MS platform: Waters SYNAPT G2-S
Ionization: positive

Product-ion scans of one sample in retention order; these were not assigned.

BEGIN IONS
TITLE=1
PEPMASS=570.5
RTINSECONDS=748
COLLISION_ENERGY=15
227.2 999
228.2 164
553.4 62
570.5 68
END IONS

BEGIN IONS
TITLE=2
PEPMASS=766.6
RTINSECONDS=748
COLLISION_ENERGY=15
87.1 25
89.1 50
119.1 15
121.1 32
133.1 23
133.1 20
149.1 13
163.1 16
165.1 23
177.1 25
247.2 71
291.3 100
292.3 16
485.3 21
749.6 179
750.6 98
751.6 28
766.6 999
END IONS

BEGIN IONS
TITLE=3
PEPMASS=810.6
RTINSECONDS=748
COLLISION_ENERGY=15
85.1 19
87.1 33
89.1 70
90.1 20
91.1 18
120.1 20
121.1 39
133.1 31
134.1 27
163.1 18
247.2 87
291.3 144
292.3 26
740.5 20
793.6 210
794.6 78
795.6 28
810.6 999
END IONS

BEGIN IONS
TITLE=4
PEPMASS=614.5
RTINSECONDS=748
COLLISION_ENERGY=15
227.2 999
228.2 111
597.5 56
614.5 73
END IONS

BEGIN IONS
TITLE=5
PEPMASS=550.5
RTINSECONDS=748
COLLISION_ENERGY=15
121.0 72
149.1 113
177.1 188
187.1 65
188.1 43
215.1 112
227.2 490
228.2 44
344.3 60
371.3 46
382.3 83
400.3 46
400.4 134
401.4 44
418.4 529
419.4 106
532.5 48
550.5 999
END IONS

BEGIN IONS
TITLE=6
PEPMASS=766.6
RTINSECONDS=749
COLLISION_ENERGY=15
87.1 36
89.1 75
119.1 22
133.1 44
135.1 21
147.1 23
149.1 20
163.1 27
177.1 32
247.2 132
248.2 35
291.3 178
292.3 27
623.4 22
749.6 201
750.6 119
751.6 26
766.6 999
END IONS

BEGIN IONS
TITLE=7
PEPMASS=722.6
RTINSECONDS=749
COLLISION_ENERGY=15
85.1 42
87.0 38
89.1 42
121.1 96
131.0 25
133.1 115
247.2 147
248.2 26
291.3 114
327.2 28
637.7 28
661.5 31
705.5 42
705.5 211
706.5 94
722.3 27
722.5 53
722.6 999
END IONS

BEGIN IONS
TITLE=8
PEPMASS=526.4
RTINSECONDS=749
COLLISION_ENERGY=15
227.2 999
228.2 196
509.4 46
END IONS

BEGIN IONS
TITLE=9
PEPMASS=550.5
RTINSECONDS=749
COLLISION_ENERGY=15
104.1 46
117.0 62
147.0 65
149.1 44
149.1 87
159.0 76
165.1 54
177.1 66
215.1 54
227.2 163
370.3 44
382.3 65
400.4 137
418.4 448
419.4 125
429.4 44
532.5 78
550.5 999
END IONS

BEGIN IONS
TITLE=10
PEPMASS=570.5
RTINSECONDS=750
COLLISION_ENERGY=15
227.2 999
228.2 144
553.4 53
570.5 64
END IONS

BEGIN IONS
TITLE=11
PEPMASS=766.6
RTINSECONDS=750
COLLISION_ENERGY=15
77.4 20
87.0 18
89.1 57
121.1 23
133.1 19
133.1 24
177.1 21
247.2 122
248.2 16
255.8 28
273.2 22
291.3 130
292.3 16
749.6 87
749.6 63
750.6 33
750.6 24
766.6 999
END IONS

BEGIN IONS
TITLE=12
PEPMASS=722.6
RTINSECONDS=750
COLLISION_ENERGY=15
71.1 19
87.1 30
89.1 50
121.1 35
133.1 60
147.1 52
167.3 17
247.2 135
248.2 22
291.3 162
292.3 20
335.3 45
579.4 26
705.5 230
706.5 157
707.5 22
713.3 21
722.6 999
END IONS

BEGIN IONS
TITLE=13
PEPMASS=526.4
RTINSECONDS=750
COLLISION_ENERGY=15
227.2 999
228.2 107
509.4 44
END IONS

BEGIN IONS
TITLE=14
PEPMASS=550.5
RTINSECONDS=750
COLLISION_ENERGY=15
79.0 33
111.4 40
149.1 46
163.0 42
177.1 52
215.1 51
216.1 34
227.2 135
228.2 40
233.1 38
371.3 59
371.3 33
400.4 141
418.4 195
419.4 63
429.4 38
550.5 999
550.7 119
END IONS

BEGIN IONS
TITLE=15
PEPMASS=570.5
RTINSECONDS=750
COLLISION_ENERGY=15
227.2 999
228.2 221
570.5 67
END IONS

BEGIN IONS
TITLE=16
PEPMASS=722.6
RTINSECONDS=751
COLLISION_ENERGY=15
72.4 33
89.1 136
121.1 54
133.1 86
147.1 35
149.1 59
177.1 59
247.2 160
248.2 78
271.2 40
291.3 145
335.3 51
420.8 36
705.5 228
706.5 127
722.5 35
722.5 30
722.6 999
END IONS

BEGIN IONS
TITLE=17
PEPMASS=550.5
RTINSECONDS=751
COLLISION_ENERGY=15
125.1 72
147.0 52
149.1 96
159.0 48
163.0 65
177.1 108
177.1 70
187.1 59
215.1 117
227.2 57
344.3 46
353.3 51
382.3 45
400.4 134
418.4 440
419.4 114
532.5 63
550.5 999
END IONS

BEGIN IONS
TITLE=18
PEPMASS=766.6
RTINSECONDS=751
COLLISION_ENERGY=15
87.1 54
107.1 40
121.1 32
133.1 85
147.1 41
177.1 44
247.2 47
291.3 60
292.3 26
312.3 34
640.9 37
651.1 30
702.9 23
749.6 118
750.6 155
751.6 29
766.3 34
766.6 999
END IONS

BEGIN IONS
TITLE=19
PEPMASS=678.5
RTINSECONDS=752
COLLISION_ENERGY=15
76.2 59
89.1 91
121.1 79
133.1 38
147.1 45
177.1 40
247.2 147
248.2 30
291.3 205
292.3 30
317.3 36
401.8 34
524.8 29
535.3 60
661.5 308
662.5 63
678.5 51
678.5 999
END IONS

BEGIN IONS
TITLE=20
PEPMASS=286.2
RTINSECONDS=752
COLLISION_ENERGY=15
133.1 220
155.1 232
175.1 342
184.1 228
184.1 429
199.1 208
209.1 185
215.1 181
216.1 279
217.9 201
220.2 389
229.2 205
239.6 216
242.2 250
253.0 177
256.2 212
270.0 413
286.2 999
END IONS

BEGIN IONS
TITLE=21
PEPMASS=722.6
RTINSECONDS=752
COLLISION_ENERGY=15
89.1 76
133.1 36
147.1 57
149.2 36
177.1 31
205.2 49
247.2 205
248.2 32
273.2 41
291.3 87
291.3 61
292.3 33
335.3 34
566.4 45
705.5 170
705.6 52
706.5 125
722.6 999
END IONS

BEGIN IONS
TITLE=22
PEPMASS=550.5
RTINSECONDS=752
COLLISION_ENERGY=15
121.0 73
150.1 43
163.0 44
177.1 56
178.1 42
193.1 39
215.1 101
261.3 42
295.4 45
353.3 84
371.3 47
400.4 58
418.4 68
418.4 361
419.4 59
533.5 48
550.5 999
550.7 85
END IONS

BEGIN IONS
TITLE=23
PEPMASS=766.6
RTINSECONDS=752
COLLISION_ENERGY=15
89.1 71
89.1 37
93.1 50
119.1 35
121.1 32
147.1 31
149.1 45
235.1 43
247.2 65
255.2 38
274.2 34
289.3 40
291.3 54
465.1 39
578.5 38
749.6 248
750.6 136
766.6 999
END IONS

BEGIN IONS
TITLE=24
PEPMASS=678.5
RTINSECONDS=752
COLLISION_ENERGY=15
89.1 64
121.1 67
135.1 46
147.1 44
177.1 110
247.2 122
248.2 49
253.2 39
291.3 132
292.3 46
644.5 45
661.5 286
662.5 128
663.5 50
678.5 73
678.5 999
678.6 67
678.6 55
END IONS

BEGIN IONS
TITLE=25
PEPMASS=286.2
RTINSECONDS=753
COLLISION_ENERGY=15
103.2 782
104.0 565
105.1 721
119.1 547
120.1 842
143.1 513
153.1 721
159.1 822
176.1 617
177.1 678
198.1 573
218.9 487
227.2 478
242.3 999
253.0 747
253.1 842
275.1 591
286.2 634
END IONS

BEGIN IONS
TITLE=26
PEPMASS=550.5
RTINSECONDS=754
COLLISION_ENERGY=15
104.1 33
121.0 132
137.0 62
149.1 99
177.1 59
187.1 78
215.1 79
216.1 35
227.2 64
329.3 44
382.3 80
400.4 103
400.4 77
418.4 246
419.4 85
420.4 47
485.4 33
550.5 999
END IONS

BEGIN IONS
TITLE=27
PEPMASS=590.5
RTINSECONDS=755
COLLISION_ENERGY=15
71.1 59
89.1 69
121.1 102
133.1 91
165.1 53
199.6 49
247.2 129
291.3 94
291.3 56
335.3 56
419.1 48
447.3 80
481.1 58
573.4 248
574.4 122
575.1 999
576.2 225
590.5 519
END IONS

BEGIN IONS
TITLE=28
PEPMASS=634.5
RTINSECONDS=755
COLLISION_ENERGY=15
87.1 100
89.1 110
114.2 56
121.1 92
133.1 56
133.1 105
165.1 69
177.1 93
247.2 198
274.2 57
289.3 74
291.3 338
311.3 80
480.4 58
617.5 415
618.5 66
618.5 82
634.5 999
END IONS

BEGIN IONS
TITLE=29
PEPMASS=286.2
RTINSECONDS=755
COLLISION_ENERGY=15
118.0 469
124.9 507
134.1 492
135.0 605
146.1 409
179.0 560
206.1 999
209.1 409
213.1 477
219.9 431
229.2 545
233.1 976
241.1 442
242.3 636
245.9 500
269.0 575
286.2 400
286.3 901
END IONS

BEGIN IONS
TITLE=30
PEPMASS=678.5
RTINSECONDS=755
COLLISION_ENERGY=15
89.1 103
109.2 131
119.1 211
133.1 201
141.1 104
189.2 112
247.2 122
247.2 171
251.3 95
291.3 374
393.4 95
608.7 140
618.6 95
661.5 137
661.5 230
662.5 388
678.5 999
678.5 796
END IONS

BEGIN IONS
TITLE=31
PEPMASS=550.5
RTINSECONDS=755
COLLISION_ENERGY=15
93.0 29
105.1 43
121.0 31
131.1 43
149.1 42
159.0 28
177.1 106
187.1 36
215.1 84
345.3 32
370.3 40
371.3 36
400.4 111
418.4 239
419.4 66
429.4 34
527.6 30
550.5 999
END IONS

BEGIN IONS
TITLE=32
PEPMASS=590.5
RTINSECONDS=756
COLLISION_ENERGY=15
89.1 76
93.1 60
121.1 69
133.1 68
147.1 52
247.2 162
291.3 57
291.3 73
481.1 41
573.4 200
574.5 93
575.1 999
576.2 276
577.2 46
590.5 238
END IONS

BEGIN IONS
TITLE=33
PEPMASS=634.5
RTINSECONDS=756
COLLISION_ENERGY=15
87.1 198
89.1 195
119.1 143
121.1 240
133.1 137
147.1 244
247.2 732
248.2 155
283.3 216
291.3 228
291.4 110
311.3 196
571.0 120
581.7 125
617.5 388
618.5 180
619.5 174
634.5 999
END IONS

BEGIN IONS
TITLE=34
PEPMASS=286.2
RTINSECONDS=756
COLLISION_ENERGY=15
109.1 369
114.5 481
119.0 331
165.1 506
167.1 356
175.1 375
178.1 699
181.1 500
187.2 662
197.2 598
217.9 612
238.2 437
242.2 350
253.0 475
255.0 543
286.1 331
286.2 357
286.2 999
END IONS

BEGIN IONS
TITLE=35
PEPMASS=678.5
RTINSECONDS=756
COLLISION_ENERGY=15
93.1 194
105.1 165
133.1 178
241.2 204
247.2 393
291.3 605
359.2 155
367.2 124
419.0 194
441.3 213
493.4 201
587.6 416
661.5 597
662.3 124
662.5 168
678.5 999
678.5 464
678.6 229
END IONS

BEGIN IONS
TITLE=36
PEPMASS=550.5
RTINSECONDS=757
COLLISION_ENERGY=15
103.0 48
105.1 70
107.0 42
117.3 57
121.0 60
135.0 40
149.1 88
165.1 91
177.1 95
187.1 48
215.1 82
227.2 58
285.1 40
382.3 73
418.4 371
419.4 94
429.4 75
550.5 999
END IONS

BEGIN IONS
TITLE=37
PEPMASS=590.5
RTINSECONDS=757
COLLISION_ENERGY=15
71.1 56
122.6 85
133.1 71
147.1 46
150.6 53
177.1 77
247.2 137
291.3 108
419.1 46
442.4 45
481.1 41
573.4 261
574.5 117
575.1 999
576.1 344
590.5 328
END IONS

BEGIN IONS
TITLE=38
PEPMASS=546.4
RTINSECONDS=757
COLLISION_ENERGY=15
91.1 201
121.1 238
147.1 166
149.1 164
177.1 232
215.1 166
247.2 465
247.2 154
291.3 302
353.3 197
382.3 161
403.3 370
418.4 406
485.4 177
529.4 135
529.4 999
530.4 148
546.4 458
END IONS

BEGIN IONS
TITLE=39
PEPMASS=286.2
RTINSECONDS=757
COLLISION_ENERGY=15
110.1 253
117.0 230
135.6 433
142.8 242
172.0 343
177.0 230
179.1 315
184.1 281
192.9 298
196.1 618
229.1 494
236.2 444
242.1 534
253.0 236
257.0 354
271.2 365
286.1 320
286.2 999
END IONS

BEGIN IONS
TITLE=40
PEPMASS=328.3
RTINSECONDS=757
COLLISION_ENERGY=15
75.0 645
91.1 139
115.1 132
129.1 126
167.1 180
171.1 137
172.1 230
177.0 123
187.1 999
213.1 142
242.2 198
243.3 130
282.0 126
286.2 349
286.2 390
287.2 222
297.1 116
328.3 248
END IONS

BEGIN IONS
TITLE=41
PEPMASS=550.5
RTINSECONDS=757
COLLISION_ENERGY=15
104.1 74
105.1 37
121.0 38
147.0 59
177.1 62
215.1 90
215.1 46
227.2 42
355.1 37
370.3 32
371.3 40
372.3 31
400.4 157
418.4 280
419.4 77
532.5 39
550.5 999
550.7 33
END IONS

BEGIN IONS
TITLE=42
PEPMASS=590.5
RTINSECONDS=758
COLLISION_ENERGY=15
133.1 46
165.1 41
247.2 80
291.3 70
481.1 60
573.4 132
574.5 49
575.1 999
576.1 197
576.2 82
577.2 42
590.5 203
END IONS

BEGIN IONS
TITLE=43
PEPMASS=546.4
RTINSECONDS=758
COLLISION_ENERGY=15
89.1 262
104.1 177
121.1 364
133.1 313
149.1 217
165.1 174
177.1 297
215.1 206
247.2 619
291.3 560
335.3 210
403.3 196
418.4 915
418.4 180
529.4 999
530.4 301
532.5 193
546.4 465
END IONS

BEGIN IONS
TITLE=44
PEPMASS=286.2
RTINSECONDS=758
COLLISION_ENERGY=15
75.0 715
106.1 474
121.1 496
151.1 613
171.0 635
174.1 380
175.9 336
192.2 350
195.1 365
204.2 708
210.1 350
213.1 642
216.9 431
242.2 941
254.0 380
264.0 496
271.2 489
286.2 999
END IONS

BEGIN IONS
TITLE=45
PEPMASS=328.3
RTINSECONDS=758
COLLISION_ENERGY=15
75.0 639
127.1 150
145.1 109
152.1 225
158.9 106
158.9 220
169.1 150
171.1 334
187.1 807
188.1 194
213.1 128
225.2 375
241.2 121
267.2 119
286.2 999
287.0 136
287.2 143
328.3 331
END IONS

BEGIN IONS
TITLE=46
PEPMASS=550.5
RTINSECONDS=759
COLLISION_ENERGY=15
65.3 47
109.1 43
121.0 64
135.0 73
149.1 107
159.0 44
177.1 51
215.1 57
216.1 42
251.2 60
371.3 57
382.3 76
400.4 89
402.4 42
418.4 378
419.4 49
550.5 999
550.7 92
END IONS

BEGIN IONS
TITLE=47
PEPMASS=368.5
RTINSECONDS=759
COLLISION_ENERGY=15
79.0 29
121.1 47
124.1 27
128.1 29
147.1 47
147.1 29
187.1 47
199.1 40
227.2 29
228.4 33
251.0 64
267.0 60
315.2 45
328.1 36
331.3 27
348.2 57
368.3 33
368.5 999
END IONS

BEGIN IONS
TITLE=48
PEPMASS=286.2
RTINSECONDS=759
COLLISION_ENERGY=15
72.0 628
122.0 542
154.1 980
158.1 514
163.1 457
163.1 904
171.1 638
187.1 542
210.1 847
213.1 638
215.1 533
228.0 657
242.3 485
244.2 619
245.2 742
253.0 856
259.1 514
286.2 999
END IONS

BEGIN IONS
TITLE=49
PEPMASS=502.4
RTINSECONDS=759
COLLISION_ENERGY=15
77.0 248
89.1 410
91.1 206
105.1 128
117.1 155
121.1 158
133.1 255
165.1 282
177.1 221
247.2 356
248.2 146
274.2 187
291.3 719
292.3 290
359.2 618
359.2 246
485.4 999
486.4 215
END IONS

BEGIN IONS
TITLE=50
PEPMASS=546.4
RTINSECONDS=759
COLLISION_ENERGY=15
121.1 133
135.0 167
147.0 123
177.1 270
187.1 113
215.1 150
247.2 134
247.2 115
399.3 117
400.4 149
403.3 116
418.4 999
421.3 486
429.4 189
529.4 495
530.4 127
532.5 230
546.4 245
END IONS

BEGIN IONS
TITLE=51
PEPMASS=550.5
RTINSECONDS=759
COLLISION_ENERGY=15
105.1 59
120.8 70
121.0 96
131.1 51
135.0 51
149.1 104
177.1 137
187.1 59
215.1 160
344.3 94
400.4 71
401.4 53
418.4 71
418.4 222
419.4 63
532.5 71
550.5 999
550.7 79
END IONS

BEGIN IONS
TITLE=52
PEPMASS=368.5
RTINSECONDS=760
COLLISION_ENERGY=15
77.0 36
86.7 23
93.1 26
105.1 33
187.1 26
227.1 30
232.2 34
251.0 24
279.3 27
281.1 40
283.5 64
326.3 24
327.0 41
331.2 26
332.3 23
355.1 32
368.3 124
368.5 999
END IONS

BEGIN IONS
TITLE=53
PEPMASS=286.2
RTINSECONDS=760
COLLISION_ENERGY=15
138.1 389
142.1 563
182.1 309
186.1 416
187.1 442
193.1 295
212.1 449
213.1 469
223.7 623
226.1 409
241.1 650
242.1 389
243.2 329
249.0 315
253.0 550
257.1 295
257.2 490
286.2 999
END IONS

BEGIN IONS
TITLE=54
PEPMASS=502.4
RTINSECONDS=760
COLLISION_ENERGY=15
67.9 154
89.1 159
91.1 286
93.1 201
121.1 999
122.1 181
155.1 190
179.1 156
221.2 157
247.2 369
262.9 197
281.1 156
291.3 494
359.2 268
360.2 181
485.4 800
485.4 201
486.4 552
END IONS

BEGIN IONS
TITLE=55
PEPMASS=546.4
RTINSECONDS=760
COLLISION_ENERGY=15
119.0 135
121.0 150
177.1 274
215.1 174
233.1 102
263.1 127
291.3 161
297.1 134
335.3 159
370.4 101
400.4 284
403.3 177
418.4 999
429.4 182
512.4 139
529.4 258
530.4 126
546.4 163
END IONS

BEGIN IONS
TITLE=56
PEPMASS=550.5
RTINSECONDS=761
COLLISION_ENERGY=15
60.7 48
119.0 84
121.0 63
143.1 42
149.1 163
150.1 43
177.1 163
187.1 70
215.1 62
233.1 45
370.3 66
382.3 90
400.4 80
418.4 274
419.4 64
532.5 47
533.5 46
550.5 999
END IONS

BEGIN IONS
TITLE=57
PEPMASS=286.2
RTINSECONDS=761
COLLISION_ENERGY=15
75.0 238
87.0 226
91.1 230
111.1 327
119.0 499
133.1 226
143.0 222
145.1 382
145.1 362
168.3 241
176.9 226
176.9 999
185.1 244
211.1 580
223.9 277
241.0 311
286.2 957
286.3 340
END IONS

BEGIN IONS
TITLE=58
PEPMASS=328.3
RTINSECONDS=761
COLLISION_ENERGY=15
75.0 508
136.1 228
140.1 220
153.1 287
177.9 255
184.1 248
187.1 187
193.0 233
204.9 188
209.0 211
229.1 218
239.5 216
240.2 188
243.3 263
246.9 253
286.2 999
324.7 374
328.3 206
END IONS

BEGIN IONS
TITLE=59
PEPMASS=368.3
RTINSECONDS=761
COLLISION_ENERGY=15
52.0 118
62.1 39
93.1 41
99.0 58
102.1 46
129.1 40
131.7 66
166.9 56
248.1 68
249.0 34
251.0 46
267.0 34
267.0 34
268.0 75
311.3 36
368.3 97
368.4 227
368.5 999
END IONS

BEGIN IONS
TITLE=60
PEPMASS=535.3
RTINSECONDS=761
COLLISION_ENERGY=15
179.0 879
180.0 169
181.0 160
193.0 68
195.0 84
253.0 631
254.0 125
255.1 999
256.1 215
257.0 59
257.1 193
271.0 46
297.1 192
298.1 47
END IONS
